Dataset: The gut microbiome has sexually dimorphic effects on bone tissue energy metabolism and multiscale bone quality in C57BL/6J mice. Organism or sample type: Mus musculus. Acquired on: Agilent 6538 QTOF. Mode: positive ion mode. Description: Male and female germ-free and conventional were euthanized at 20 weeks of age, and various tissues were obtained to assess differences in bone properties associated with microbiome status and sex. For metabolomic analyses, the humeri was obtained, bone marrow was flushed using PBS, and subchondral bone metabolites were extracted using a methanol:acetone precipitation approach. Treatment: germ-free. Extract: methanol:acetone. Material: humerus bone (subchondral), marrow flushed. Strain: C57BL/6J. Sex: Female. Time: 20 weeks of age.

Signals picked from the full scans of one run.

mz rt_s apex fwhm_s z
200.064 235 8.9e3 18 -
672.419 235 6.1e3 5 -
697.292 235 5.0e3 5 -
250.862 235 5.0e3 14 -
134.028 235 4.8e3 16 -
264.839 236 7.0e3 15 -
218.170 236 6.4e3 10 -
248.866 237 9.9e3 16 -
647.361 237 8.5e3 10 2
116.106 237 7.3e3 10 -
234.891 237 6.0e3 11 -
208.152 237 4.9e3 14 -
655.349 237 4.1e3 7 -
272.178 239 8.8e3 10 -
242.922 239 7.5e3 11 -
287.136 239 7.1e3 12 -
653.330 240 7.9e3 8 -
650.346 240 6.3e3 11 -
226.152 240 5.5e3 12 -
226.948 240 5.1e3 8 -
669.302 242 9.9e3 8 -
222.164 242 7.5e3 27 -
294.221 243 9.5e3 19 -
1209.716 244 8.8e3 10 1
626.942 246 9.1e3 5 -
374.934 246 8.9e3 14 -
537.906 246 7.0e3 7 -
334.949 246 6.8e3 7 -
350.920 246 5.8e3 5 -
694.430 246 5.7e3 10 2
104.556 246 4.5e3 14 -
104.403 247 7.7e3 29 -
384.967 248 6.4e3 8 -
725.349 250 5.7e3 7 -
632.370 252 9.8e3 11 -
697.356 254 6.6e3 10 -
248.866 255 5.1e3 7 -
226.158 255 4.7e3 11 -
216.918 255 4.4e3 5 -
288.174 257 5.7e3 10 -
104.420 257 5.5e3 14 -
672.861 257 5.0e3 7 -
104.492 257 4.8e3 19 -
724.431 259 5.5e3 10 2
716.441 259 5.3e3 10 -
662.867 261 9.2e3 12 -
106.112 261 9.0e3 11 -
384.967 261 6.2e3 10 -
253.945 261 4.3e3 16 -
400.939 262 8.4e3 27 -
311.898 262 5.7e3 30 -
111.088 263 7.3e3 23 -
468.928 263 4.0e3 5 -
164.139 263 3.5e3 15 -
654.379 265 5.6e3 11 -
327.877 265 4.9e3 22 -
663.368 265 4.5e3 10 -
216.918 266 4.5e3 8 -
104.548 266 3.5e3 7 -
104.559 266 3.2e3 11 -
337.902 267 9.2e3 25 -
269.917 267 4.4e3 11 -
226.152 269 4.0e3 16 -
353.877 269 3.6e3 8 -
151.126 269 3.2e3 8 -
226.948 270 8.3e3 25 -
738.956 270 3.4e3 8 -
106.948 272 6.2e3 10 -
746.444 272 5.4e3 8 -
462.855 272 5.4e3 7 -
694.375 272 4.6e3 10 -
248.866 273 7.3e3 22 -
232.891 273 6.8e3 26 -
208.152 274 7.9e3 40 -
684.376 274 7.4e3 8 -
264.839 274 6.4e3 20 -
107.070 274 5.5e3 30 -
478.830 274 4.7e3 7 -
394.869 274 4.6e3 8 -
328.009 277 7.7e3 8 -
104.364 277 7.2e3 11 -
210.048 278 8.0e3 5 -
338.247 278 7.8e3 8 -
343.983 278 6.7e3 7 -
226.037 280 9.5e3 7 -
218.170 280 8.5e3 8 -
193.996 280 6.6e3 7 -
768.458 281 6.6e3 7 2
679.916 282 6.7e3 5 -
674.405 282 5.0e3 8 -
801.379 284 8.8e3 7 -
190.908 284 7.3e3 19 -
169.168 285 7.7e3 46 -
124.920 285 6.2e3 19 -
714.878 287 7.0e3 7 2
814.527 288 9.5e3 8 -
343.958 288 7.5e3 14 -
790.527 288 6.6e3 7 -
125.103 288 6.0e3 8 -
111.088 288 5.5e3 5 -
511.098 289 9.4e3 23 -
160.132 289 8.5e3 29 -
209.983 289 7.2e3 5 -
304.165 291 8.4e3 10 -
495.123 291 7.9e3 22 -
768.544 291 4.6e3 5 -
231.164 292 7.6e3 8 -
240.241 292 7.0e3 18 -
134.016 292 6.9e3 12 -
184.089 293 9.6e3 5 -
146.056 293 8.4e3 7 -
115.048 293 8.1e3 8 -
415.201 293 7.9e3 8 -
118.063 293 7.2e3 7 -
133.100 295 8.6e3 7 -
701.928 295 7.3e3 7 -
323.077 295 6.0e3 5 -
141.109 296 7.9e3 8 -
696.420 296 7.4e3 7 -
338.247 296 6.8e3 10 -
210.048 296 6.7e3 11 -
114.088 296 6.5e3 34 -
105.043 297 8.7e3 7 -
121.063 297 7.8e3 5 -
208.147 297 7.5e3 7 -
241.152 299 9.6e3 11 -
282.148 299 7.1e3 11 -
540.207 299 6.2e3 5 -
585.369 300 7.5e3 5 -
185.958 300 5.8e3 19 -
212.140 300 5.7e3 97 -
147.087 300 4.8e3 40 -
130.048 302 9.7e3 8 -
126.019 302 6.6e3 22 -
486.317 302 5.9e3 5 -
157.105 302 4.8e3 7 -
201.928 302 4.3e3 8 -
195.972 304 7.7e3 7 -
120.063 304 7.3e3 10 -
123.135 304 6.1e3 189 -
734.406 304 4.8e3 7 -
122.068 306 8.7e3 11 -
570.214 306 6.9e3 8 -
742.430 306 4.1e3 8 -
715.957 307 5.5e3 8 -
114.891 308 8.7e3 19 -
437.307 308 5.7e3 8 -
453.164 308 5.1e3 12 -
124.249 308 4.9e3 12 -
856.533 308 4.5e3 8 -
452.158 308 4.2e3 15 -
381.073 308 3.9e3 8 -
124.315 308 3.6e3 12 -
124.357 308 3.5e3 14 -
453.320 310 9.9e3 14 -
348.007 310 5.5e3 16 -
124.446 310 2.8e3 10 -
453.312 311 9.6e3 10 -
365.100 311 6.5e3 16 -
288.068 311 5.0e3 20 -
399.353 311 4.0e3 7 -
566.218 311 3.9e3 12 -
199.985 311 3.6e3 22 -
393.302 312 7.8e3 12 -
124.210 312 4.8e3 20 -
124.330 312 3.6e3 8 -
371.320 314 9.9e3 12 -
310.052 314 5.6e3 22 -
858.515 314 4.0e3 12 -
124.377 314 3.0e3 10 -
332.034 315 6.3e3 19 -
194.112 315 4.3e3 14 -
812.533 315 3.2e3 18 -
397.250 318 8.4e3 11 -
240.230 318 8.1e3 12 -
501.294 318 5.1e3 7 -
207.962 318 4.7e3 5 -
309.030 318 3.9e3 5 -
738.465 318 3.6e3 7 -
296.044 318 3.3e3 10 -
287.902 318 2.7e3 8 -
748.431 319 7.4e3 10 2
196.070 319 6.3e3 5 -
124.260 319 3.8e3 15 -
102.951 319 3.5e3 25 -
447.761 322 4.5e3 7 -
893.463 323 8.5e3 8 1
132.099 323 5.2e3 29 -
872.535 323 3.4e3 5 -
124.423 323 2.2e3 16 -
126.961 325 6.2e3 33 -
111.943 325 4.5e3 26 -
792.543 325 2.0e3 8 -
120.907 326 8.7e3 105 -
180.095 326 3.1e3 12 -
124.361 326 2.5e3 8 -
177.019 327 6.5e3 29 -
475.321 327 5.6e3 8 -
112.050 327 5.0e3 15 -
144.150 327 4.0e3 15 -
297.176 327 3.0e3 7 -
100.074 327 2.9e3 10 -
192.039 327 2.7e3 10 -
192.995 327 2.7e3 14 -
141.933 327 2.3e3 10 -
144.170 327 2.0e3 11 -
283.160 329 7.1e3 11 -
137.922 329 4.1e3 26 -
759.978 329 3.2e3 7 -
159.003 329 3.0e3 8 -
226.158 329 2.9e3 15 -
262.946 329 2.9e3 10 -
122.903 330 6.3e3 41 -
770.445 330 4.9e3 8 2
158.035 330 3.8e3 16 -
260.948 330 3.6e3 11 -
124.245 330 3.4e3 11 -
124.303 330 2.6e3 10 -
320.905 330 2.2e3 7 -
166.079 331 6.9e3 18 -
762.963 331 5.8e3 7 -
515.969 331 4.4e3 8 -
101.962 331 3.3e3 20 -
466.326 333 7.3e3 11 1
357.241 334 3.3e3 16 -
464.308 336 9.2e3 12 -
385.267 336 7.9e3 11 -
137.917 336 4.4e3 18 -
937.487 337 5.7e3 7 1
469.772 338 5.2e3 10 -
483.790 338 5.1e3 11 -
461.263 338 4.0e3 7 -
341.299 338 3.3e3 8 -
226.152 338 2.7e3 30 -
570.247 340 9.8e3 14 1
530.319 340 5.1e3 10 -
564.242 340 4.4e3 11 -
628.206 340 2.7e3 10 -
524.265 341 6.2e3 14 -
784.467 342 4.9e3 5 2
530.976 344 3.4e3 5 -
500.267 344 3.1e3 7 -
197.979 345 4.5e3 12 -
124.287 345 3.2e3 15 -
476.269 346 5.9e3 10 -
313.269 346 2.9e3 8 -
651.526 348 3.6e3 11 -
933.533 349 4.2e3 12 1
887.553 349 4.0e3 12 -
931.518 349 3.2e3 10 -
122.141 351 2.3e3 14 -
138.150 351 2.2e3 23 -
491.786 352 7.5e3 8 2
965.539 352 5.1e3 7 1
124.311 352 3.1e3 15 -
305.154 352 2.2e3 11 -
900.541 353 3.5e3 5 -
449.146 355 6.7e3 8 -
111.940 355 4.0e3 18 -
471.122 356 3.7e3 7 -
159.073 359 7.9e3 46 -
113.068 360 7.4e3 48 -
820.573 360 6.1e3 8 -
395.097 360 5.0e3 15 -
914.522 360 4.8e3 5 -
913.513 360 4.6e3 5 -
489.113 360 4.3e3 15 -
124.214 360 4.1e3 18 -
792.582 361 8.9e3 11 1
430.742 361 6.8e3 5 -
898.457 361 5.4e3 8 -
383.161 361 4.4e3 5 -
124.307 361 3.4e3 14 -
431.746 363 5.7e3 7 -
513.799 366 9.4e3 7 -
1009.562 366 5.0e3 5 -
527.815 367 6.5e3 8 -
139.117 367 6.4e3 68 -
504.336 367 4.0e3 5 -
114.088 367 3.1e3 48 -
134.093 368 4.3e3 49 -
754.523 370 8.4e3 8 -
730.529 370 6.4e3 7 -
125.134 371 3.0e3 44 -
728.509 372 5.3e3 5 -
191.038 372 4.0e3 18 -
121.086 372 3.0e3 22 -
174.143 374 8.1e3 35 -
124.303 374 3.6e3 16 -
132.075 374 3.2e3 38 -
570.272 375 6.9e3 8 -
122.903 375 4.4e3 49 -
226.152 375 3.1e3 40 -
125.154 375 1.9e3 18 -
162.123 376 4.3e3 49 -
124.338 376 3.3e3 19 -
124.357 376 2.7e3 12 -
164.925 376 2.4e3 19 -
128.140 378 2.1e3 16 -
546.279 379 9.8e3 8 -
535.811 379 8.4e3 8 -
549.828 379 5.1e3 7 -
853.574 379 3.5e3 5 -
112.895 379 2.6e3 14 -
132.099 379 2.2e3 10 -
151.121 379 2.1e3 10 -
526.306 382 4.6e3 27 -
118.086 382 4.3e3 11 -
113.935 382 4.0e3 11 -
182.958 383 2.1e3 8 -
169.983 383 1.8e3 11 -
111.943 385 8.3e3 22 -
198.125 385 2.3e3 12 -
122.141 385 2.0e3 19 -
589.348 386 3.1e3 7 -
124.346 386 2.8e3 18 -
124.470 386 2.1e3 11 -
643.279 387 4.3e3 19 -
667.271 389 1.9e3 11 -
102.053 390 4.6e3 23 -
230.092 390 2.7e3 22 -
623.308 391 3.2e3 25 -
104.951 391 3.1e3 30 -
141.134 391 2.4e3 34 -
305.154 391 2.2e3 25 -
568.289 393 8.7e3 8 1
102.951 393 7.7e3 127 -
139.121 393 5.8e3 45 -
146.014 393 2.4e3 20 -
169.168 393 2.1e3 23 -
815.688 394 8.8e3 10 -
835.656 394 3.9e3 8 -
806.566 394 3.8e3 14 -
811.661 396 8.4e3 8 1
787.655 396 7.9e3 7 1
603.284 396 3.5e3 19 -
809.641 396 2.8e3 5 -
125.964 397 2.1e3 18 -
198.121 398 4.0e3 22 -
241.147 398 3.9e3 14 -
567.294 398 3.4e3 11 -
759.633 398 3.0e3 7 -
124.330 398 2.3e3 15 -
147.087 400 5.7e3 369 -
182.958 400 2.0e3 12 -
203.145 402 8.0e3 29 -
343.281 402 5.2e3 8 -
379.243 402 4.3e3 5 -
370.241 402 3.1e3 5 -
264.262 402 3.0e3 11 -
300.054 402 2.0e3 11 -
113.939 404 5.7e3 11 -
166.133 404 4.3e3 8 -
331.996 404 3.3e3 16 -
395.872 404 2.9e3 5 -
102.088 404 2.6e3 12 -
122.141 404 1.8e3 11 -
137.962 405 9.0e3 161 -
590.801 405 6.1e3 5 -
256.066 405 2.2e3 16 -
126.997 405 1.9e3 11 -
120.078 406 3.4e3 40 -
333.995 406 2.7e3 16 -
137.922 406 2.5e3 12 -
124.268 406 2.5e3 12 -
116.102 406 2.4e3 20 -
166.128 408 4.9e3 25 -
116.970 409 2.8e3 14 -
111.940 410 9.7e3 26 -
107.965 410 6.9e3 44 -
589.305 410 3.6e3 7 -
217.103 412 5.3e3 46 -
115.975 412 4.9e3 27 -
120.968 413 4.9e3 27 -
110.005 413 3.9e3 23 -
658.228 415 9.5e3 7 -
312.630 415 8.8e3 5 -
660.228 415 6.7e3 5 -
295.655 415 6.3e3 5 -
648.273 416 7.6e3 7 -
383.161 416 6.3e3 5 -
675.290 416 4.5e3 5 -
562.318 417 7.9e3 5 -
560.300 419 7.4e3 7 -
124.994 419 4.0e3 15 -
237.987 420 7.5e3 12 -
140.540 420 5.7e3 10 -
596.257 421 9.8e3 7 -
239.234 421 9.2e3 7 -
316.021 421 6.7e3 8 -
586.304 421 6.4e3 8 -
279.642 421 6.3e3 5 -
478.320 421 5.9e3 7 -
148.529 421 5.5e3 8 -
611.314 421 5.3e3 10 -
128.960 421 5.2e3 94 -
603.292 421 4.9e3 5 -
280.073 421 4.8e3 8 -
516.301 423 8.3e3 5 -
580.281 423 4.5e3 7 -
